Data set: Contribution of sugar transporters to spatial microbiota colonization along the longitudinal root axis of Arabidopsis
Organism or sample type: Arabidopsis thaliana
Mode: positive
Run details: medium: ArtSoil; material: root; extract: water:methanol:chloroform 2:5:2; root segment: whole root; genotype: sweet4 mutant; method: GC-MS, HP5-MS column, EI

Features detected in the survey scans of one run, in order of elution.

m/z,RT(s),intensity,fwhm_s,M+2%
451.2,1481,1.3e4,3,23
271.1,1481,1.3e4,3,19
319.1,1481,7.0e3,3,-
320.1,1481,3.6e3,3,-
259.1,1481,2.4e3,4,-
331.1,1482,5.5e3,5,-
189.0,1482,5.4e3,3,-
143.0,1482,2.8e3,6,-
333.1,1482,2.5e3,4,-
332.1,1482,2.1e3,5,-
179.0,1497,5.9e3,3,-
488.4,1497,3.6e3,3,20
203.0,1497,2.0e3,4,-
219.1,1497,7.1e3,3,-
236.1,1497,6.8e3,2,-
71.1,1497,4.5e3,5,-
192.0,1497,4.2e3,4,-
238.0,1497,3.7e3,2,-
237.0,1497,2.7e3,3,-
313.2,1528,2.4e3,9,-
385.3,1529,2.9e3,7,-
145.0,1529,2.7e3,9,-
129.0,1530,9.1e3,9,-
357.0,1550,4.7e3,4,-
296.0,1550,2.6e3,4,-
429.1,1551,1.3e4,4,-
431.1,1551,3.9e3,4,-
401.0,1551,2.2e3,4,-
341.0,1551,8.4e3,5,-
415.0,1551,2.6e3,3,-
297.1,1551,2.1e3,5,-
295.1,1551,7.6e3,4,-
430.1,1551,5.8e3,4,-
503.2,1551,5.0e3,4,-
369.1,1551,4.0e3,4,-
316.2,1556,8.6e3,3,-
175.1,1557,3.6e3,6,-
576.5,1594,2.7e3,3,21
219.0,1594,3.6e3,4,-
183.1,1601,2.3e3,4,-
